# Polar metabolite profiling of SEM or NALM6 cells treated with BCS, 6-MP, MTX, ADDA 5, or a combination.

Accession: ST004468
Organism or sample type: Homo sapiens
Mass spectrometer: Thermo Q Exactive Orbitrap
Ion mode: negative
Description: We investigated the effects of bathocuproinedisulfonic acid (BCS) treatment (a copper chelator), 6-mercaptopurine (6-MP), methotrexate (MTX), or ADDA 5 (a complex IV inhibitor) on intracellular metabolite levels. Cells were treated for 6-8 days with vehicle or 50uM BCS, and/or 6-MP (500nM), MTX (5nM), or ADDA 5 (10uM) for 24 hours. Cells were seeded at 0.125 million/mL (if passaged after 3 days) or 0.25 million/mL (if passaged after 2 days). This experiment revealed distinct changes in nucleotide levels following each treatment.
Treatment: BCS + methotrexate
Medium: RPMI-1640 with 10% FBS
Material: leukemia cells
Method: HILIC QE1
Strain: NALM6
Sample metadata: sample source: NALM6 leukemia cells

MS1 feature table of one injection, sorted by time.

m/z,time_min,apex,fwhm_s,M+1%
328.286,2.00,8.6e5,12,-
223.134,2.00,8.3e5,8,-
193.160,2.00,8.2e5,10,-
370.006,2.00,8.1e5,7,-
318.998,2.00,8.0e5,6,-
275.014,2.00,7.6e5,11,-
299.260,2.00,7.6e5,11,-
282.281,2.00,7.4e5,12,-
324.092,2.00,7.4e5,9,-
847.591,2.00,7.3e5,21,-
423.233,2.00,6.9e5,6,-
373.992,2.00,6.7e5,7,-
91.728,2.00,6.4e5,11,-
94.226,2.00,6.3e5,6,-
273.478,2.00,6.3e5,10,-
297.146,2.00,5.8e5,6,-
819.560,2.00,5.6e5,16,-
280.102,2.00,5.3e5,6,-
376.252,2.00,4.5e5,5,-
820.573,2.03,3.9e6,11,49
193.008,2.03,2.5e6,10,-
185.155,2.03,2.2e6,11,-
792.541,2.03,2.1e6,13,38
812.546,2.03,2.0e6,19,-
168.966,2.03,1.8e6,10,-
269.140,2.03,1.6e6,10,-
763.563,2.03,1.5e6,16,48
110.991,2.03,1.5e6,13,-
416.948,2.03,1.4e6,11,-
168.984,2.03,1.3e6,16,-
195.139,2.03,1.2e6,10,-
227.166,2.03,1.2e6,7,-
760.515,2.03,1.2e6,19,-
410.996,2.03,1.1e6,10,-
794.556,2.03,1.1e6,11,35
251.483,2.03,1.1e6,4,-
295.155,2.03,1.0e6,11,-
277.991,2.03,9.7e5,9,-
868.572,2.03,9.3e5,24,-
426.988,2.03,8.6e5,11,-
473.074,2.03,8.5e5,8,-
289.980,2.03,8.3e5,6,-
253.145,2.03,8.3e5,8,-
230.995,2.03,8.1e5,7,-
308.991,2.03,7.7e5,9,-
321.002,2.03,7.6e5,14,-
285.208,2.03,7.3e5,6,-
778.563,2.03,7.2e5,10,-
243.197,2.03,7.1e5,8,-
848.602,2.03,6.7e5,17,-
235.170,2.03,5.4e5,5,-
505.971,2.03,5.1e5,6,-
512.992,2.03,5.0e5,12,-
227.997,2.03,5.0e5,7,-
249.186,2.03,4.8e5,8,-
164.018,2.03,4.5e5,8,-
524.279,2.03,4.5e5,8,-
409.018,2.03,3.2e5,8,-
498.290,2.05,1.6e6,10,-
846.588,2.05,1.2e6,24,-
213.150,2.05,1.2e6,10,-
227.017,2.05,6.5e5,3,-
828.575,2.05,5.6e5,6,-
240.034,2.05,5.0e5,7,-
744.555,2.05,4.7e5,8,-
197.003,2.05,4.0e5,8,-
243.160,2.05,3.5e5,8,-
239.060,2.07,2.5e6,8,-
770.056,2.08,5.0e6,6,39
255.114,2.08,2.8e6,8,22
229.959,2.08,2.4e6,10,-
124.023,2.08,2.3e6,11,-
140.018,2.08,2.2e6,10,-
334.033,2.08,2.0e6,8,17
223.029,2.08,1.4e6,10,-
767.545,2.08,1.3e6,27,-
350.985,2.08,1.2e6,4,-
205.160,2.08,1.0e6,13,-
199.134,2.08,1.0e6,13,-
354.102,2.08,8.7e5,10,-
286.066,2.08,7.7e5,8,-
870.588,2.08,7.4e5,24,-
843.560,2.08,6.9e5,13,85
210.023,2.08,6.6e5,8,-
117.019,2.08,6.4e5,22,-
721.305,2.08,5.9e5,6,-
187.134,2.08,5.9e5,10,-
229.181,2.08,5.8e5,5,-
376.974,2.08,5.0e5,8,-
215.129,2.08,4.8e5,14,-
738.509,2.08,4.8e5,11,-
459.974,2.08,4.3e5,4,-
529.278,2.08,4.3e5,5,-
536.506,2.08,4.2e5,11,-
478.295,2.08,4.0e5,5,-
526.294,2.08,4.0e5,4,-
247.171,2.08,3.8e5,5,-
410.013,2.08,3.6e5,5,-
258.985,2.08,3.5e5,5,-
257.213,2.08,3.4e5,12,-
500.279,2.10,1.8e6,5,32
427.073,2.10,4.4e5,6,-
391.286,2.10,3.5e5,8,-
480.310,2.10,3.4e5,5,-
289.102,2.10,4.8e6,5,15
332.072,2.10,4.4e6,5,15
258.008,2.10,4.0e6,6,-
221.082,2.10,2.0e6,8,-
173.118,2.10,1.5e6,16,-
177.092,2.10,1.5e6,8,-
269.105,2.10,1.4e6,10,-
297.100,2.10,1.4e6,5,-
201.113,2.10,1.3e6,11,-
300.045,2.10,1.2e6,6,-
211.134,2.10,1.0e6,13,-
81.046,2.10,1.0e6,16,-
241.145,2.10,9.8e5,10,-
254.698,2.10,9.1e5,11,-
448.308,2.10,9.0e5,9,28
329.126,2.10,8.2e5,11,-
322.074,2.10,7.8e5,3,-
582.343,2.10,7.8e5,11,-
639.900,2.10,7.2e5,8,-
330.056,2.10,7.1e5,8,-
181.054,2.10,7.1e5,8,-
401.111,2.10,6.9e5,10,-
215.165,2.10,6.7e5,8,-
458.057,2.10,6.6e5,8,-
510.110,2.10,6.5e5,5,-
604.327,2.10,6.5e5,10,31
256.056,2.10,6.1e5,10,-
225.150,2.10,5.8e5,5,-
694.113,2.10,5.8e5,10,-
318.968,2.10,5.8e5,4,-
100.986,2.10,5.3e5,13,-
349.050,2.10,5.2e5,10,-
96.978,2.10,5.1e5,10,-
361.034,2.10,4.8e5,10,-
274.030,2.10,4.6e5,6,-
417.075,2.10,4.4e5,6,-
127.004,2.10,4.3e5,13,-
360.067,2.10,4.3e5,5,-
249.033,2.10,4.0e5,4,-
313.166,2.10,3.9e5,6,-
418.073,2.10,3.8e5,4,-
235.122,2.10,3.7e5,5,-
277.145,2.10,3.7e5,5,-
318.036,2.10,3.6e5,8,-
528.310,2.10,3.5e5,4,-
291.009,2.10,3.4e5,3,-
236.484,2.10,3.3e5,4,-
299.027,2.10,3.2e5,5,-
680.151,2.12,3.6e5,10,-
76.970,2.13,1.2e6,16,-
95.980,2.13,7.7e5,13,-
212.012,2.16,3.5e6,10,-
448.083,2.16,3.3e6,9,19
457.054,2.16,3.2e6,9,-
360.030,2.16,2.5e6,10,-
211.098,2.16,1.5e6,8,-
185.118,2.16,1.4e6,13,-
556.327,2.16,1.3e6,10,27
439.057,2.16,1.1e6,9,-
584.359,2.16,1.1e6,13,28
214.009,2.16,1.0e6,10,-
144.111,2.16,9.6e5,10,-
364.991,2.16,9.1e5,8,-
267.089,2.16,8.3e5,8,-
413.065,2.16,8.3e5,6,-
359.172,2.16,7.3e5,6,-
307.113,2.16,7.1e5,5,-
366.064,2.16,7.0e5,8,-
227.129,2.16,5.3e5,6,-
302.043,2.16,4.1e5,8,-
304.023,2.16,4.1e5,13,-
303.948,2.16,4.0e5,6,-
264.159,2.16,4.0e5,5,-
346.029,2.16,3.5e5,11,-
311.115,2.16,3.4e5,10,-
362.958,2.16,3.3e5,10,-
378.023,2.18,5.0e6,8,18
277.083,2.18,2.3e6,6,17
693.110,2.18,1.8e6,10,-
249.088,2.18,1.4e6,9,-
389.128,2.18,5.2e5,8,-
255.089,2.18,3.7e5,8,-
254.052,2.18,5.6e6,5,-
123.015,2.18,4.5e6,11,-
284.050,2.18,4.2e6,5,13
150.002,2.18,3.8e6,8,-
212.075,2.18,3.7e6,10,-
348.047,2.18,2.8e6,12,-
409.047,2.18,2.8e6,6,17
239.546,2.18,2.5e6,3,-
288.045,2.18,2.5e6,6,14
318.056,2.18,2.2e6,10,19
120.999,2.18,1.9e6,8,-
152.018,2.18,1.8e6,8,-
299.116,2.18,1.3e6,6,14
167.038,2.18,1.2e6,6,-
314.061,2.18,1.2e6,6,-
136.023,2.18,8.9e5,6,-
137.007,2.18,8.2e5,8,-
153.013,2.18,8.0e5,6,-
226.182,2.18,7.9e5,9,-
254.040,2.18,7.0e5,6,-
285.127,2.18,6.3e5,4,-
121.030,2.18,6.3e5,14,-
433.029,2.18,6.1e5,7,-
122.007,2.18,5.7e5,11,-
382.027,2.18,5.2e5,5,-
396.041,2.18,5.1e5,5,-
141.092,2.18,4.7e5,8,-
213.114,2.18,4.7e5,6,-
368.033,2.18,4.6e5,10,-
332.035,2.18,4.3e5,14,-
361.153,2.18,4.1e5,10,-
302.079,2.18,4.1e5,5,-
408.034,2.18,3.9e5,6,-
219.176,2.18,3.8e5,10,-
249.171,2.18,3.6e5,3,-
189.067,2.18,3.6e5,6,-
822.580,2.18,3.4e5,8,-
268.029,2.18,3.3e5,5,-
723.121,2.18,3.2e5,6,-
554.311,2.18,3.2e5,8,-
254.023,2.20,3.2e6,6,10
362.046,2.20,2.9e6,10,-
479.092,2.20,2.6e6,8,20
255.061,2.20,1.8e6,9,18
433.099,2.20,1.5e6,6,20
393.982,2.20,1.4e6,8,21
429.088,2.20,1.3e6,8,21
534.084,2.20,1.1e6,8,29
224.039,2.20,8.9e5,8,-
348.002,2.20,5.5e5,10,-
271.120,2.20,4.5e5,6,-
389.109,2.20,4.4e5,10,-
327.056,2.20,4.3e5,6,-
271.055,2.20,4.0e5,6,-
425.042,2.20,4.0e5,6,-
281.105,2.20,3.7e5,7,-
522.084,2.20,3.7e5,9,-
557.046,2.20,3.6e5,11,-
297.171,2.20,3.3e5,11,-
197.996,2.21,3.7e6,8,-
260.050,2.21,3.0e6,8,13
366.023,2.21,1.9e6,8,-
177.067,2.21,1.7e6,10,-
149.010,2.21,1.3e6,6,-
582.095,2.21,1.3e6,8,30
527.035,2.21,1.2e6,8,22
166.040,2.21,8.3e5,10,-
443.039,2.21,6.8e5,5,-
277.010,2.21,6.3e5,9,-
240.078,2.21,5.0e5,6,-
267.048,2.21,4.6e5,5,-
289.933,2.21,4.2e5,8,-
156.003,2.21,4.2e5,8,-
338.023,2.21,4.2e5,5,-
670.094,2.21,4.2e5,5,-
255.985,2.21,3.9e5,8,-
236.106,2.21,3.6e5,6,-
408.049,2.21,3.2e5,8,-
276.012,2.23,1.5e6,9,-
323.035,2.24,5.4e6,6,14
171.103,2.24,3.3e6,11,-
304.040,2.24,1.4e6,7,15
202.033,2.24,6.1e5,6,-
240.048,2.24,5.5e5,3,-
200.998,2.24,4.4e5,14,-
226.036,2.24,4.0e5,9,-
458.068,2.26,4.0e6,5,22
232.073,2.26,2.0e6,5,-
295.899,2.26,1.3e6,6,-
256.156,2.26,7.7e5,8,-
296.024,2.26,6.3e5,6,-
363.050,2.26,5.6e5,10,-
312.055,2.26,5.3e5,6,-
412.974,2.26,5.0e5,8,-
275.069,2.26,4.9e5,8,-
614.121,2.26,4.2e5,5,-
289.120,2.26,4.1e5,6,-
321.019,2.26,3.9e5,6,-
301.131,2.26,3.7e5,10,-
164.059,2.26,5.3e6,6,-
163.052,2.26,3.1e6,6,-
163.077,2.26,2.5e6,16,-
267.063,2.26,2.4e6,3,18
348.067,2.26,2.3e6,4,11
214.145,2.26,2.2e6,6,-
471.993,2.26,2.1e6,4,27
279.045,2.26,2.0e6,8,-
584.111,2.26,2.0e6,4,22
400.062,2.26,1.9e6,6,15
526.167,2.26,1.8e6,6,32
430.072,2.26,1.7e6,6,26
505.122,2.26,1.7e6,3,15
428.003,2.26,1.7e6,5,-
381.982,2.26,1.6e6,11,-
183.103,2.26,1.5e6,6,-
175.025,2.26,1.5e6,13,-
204.078,2.26,1.4e6,6,-
547.955,2.26,1.4e6,3,-
520.069,2.26,1.2e6,6,27
428.057,2.26,1.2e6,6,-
438.992,2.26,1.2e6,10,-
235.492,2.26,1.2e6,5,-
550.079,2.26,1.2e6,4,20
392.056,2.26,1.1e6,10,-
386.082,2.26,1.1e6,5,-
338.100,2.26,1.0e6,6,-
414.078,2.26,1.0e6,6,-
246.089,2.26,9.8e5,5,-
207.078,2.26,9.8e5,8,-
382.995,2.26,9.0e5,4,-
241.145,2.26,9.0e5,5,-
217.043,2.26,8.4e5,8,-
170.986,2.26,8.0e5,6,-
168.030,2.26,7.2e5,8,-
504.073,2.26,6.9e5,8,-
167.005,2.26,6.5e5,14,-
231.975,2.26,6.5e5,5,-
344.036,2.26,6.3e5,10,-
403.127,2.26,5.4e5,5,-
159.103,2.26,5.4e5,8,-
243.160,2.26,5.4e5,3,-
600.106,2.26,5.2e5,5,-
561.094,2.26,5.1e5,3,-
258.171,2.26,5.0e5,10,-
309.073,2.26,5.0e5,6,-
543.030,2.26,4.9e5,8,-
297.895,2.26,4.9e5,6,-
271.980,2.26,4.8e5,6,-
328.041,2.26,4.7e5,10,-
445.083,2.26,4.6e5,6,-
390.041,2.26,4.6e5,10,-
321.074,2.26,4.4e5,8,-
318.986,2.26,4.2e5,5,-
297.027,2.26,4.1e5,3,-
256.073,2.26,4.0e5,5,-
293.078,2.26,3.8e5,5,-
317.126,2.26,3.4e5,3,-
248.104,2.26,3.4e5,3,-
422.065,2.26,3.3e5,10,-
112.041,2.29,4.6e6,8,-
95.025,2.29,4.3e6,5,-
491.106,2.29,3.4e6,3,-
260.028,2.29,3.0e6,4,34
267.099,2.29,2.6e6,3,-
519.071,2.29,2.1e6,4,-
229.023,2.29,2.1e6,3,-
157.087,2.29,1.8e6,8,-
382.005,2.29,1.8e6,5,-
117.046,2.29,1.7e6,5,-
103.030,2.29,1.7e6,5,-
279.993,2.29,1.6e6,4,-
373.992,2.29,1.3e6,3,-
339.084,2.29,1.3e6,4,-
351.004,2.29,1.1e6,5,-
122.037,2.29,1.1e6,6,-
353.007,2.29,1.1e6,3,-
84.046,2.29,1.0e6,5,-
398.004,2.29,1.0e6,5,-
290.061,2.29,9.2e5,4,-
661.057,2.29,9.1e5,4,-
167.017,2.29,8.9e5,19,-
185.082,2.29,8.5e5,6,-
166.064,2.29,8.3e5,5,-
331.142,2.29,8.3e5,4,-
552.095,2.29,8.0e5,6,-
315.111,2.29,7.3e5,5,-
247.073,2.29,6.8e5,4,-
394.994,2.29,6.8e5,3,-
323.089,2.29,5.8e5,4,-
435.062,2.29,5.3e5,4,-
476.078,2.29,4.5e5,6,-
198.005,2.29,4.3e5,8,-
262.029,2.29,4.3e5,3,-
577.144,2.29,4.2e5,5,-
536.097,2.29,4.2e5,5,-
263.067,2.29,4.0e5,6,-
421.018,2.29,4.0e5,5,-
350.046,2.29,4.0e5,5,-
96.978,2.29,3.7e5,8,-
433.138,2.29,3.6e5,6,-
305.011,2.29,3.4e5,3,-
241.109,2.29,3.2e5,8,-
115.004,2.34,1.1e6,16,-
74.025,2.34,4.1e5,18,-
128.035,2.37,4.5e6,53,-
153.031,2.37,5.4e5,6,-
111.020,2.37,5.2e5,6,-
364.992,2.37,5.0e5,4,-
126.020,2.37,4.8e5,6,-
152.036,2.37,4.7e5,16,-
197.003,2.37,4.6e5,6,-
114.020,2.37,3.8e5,11,-
227.202,2.37,3.2e5,4,-
238.049,2.37,3.2e5,4,-
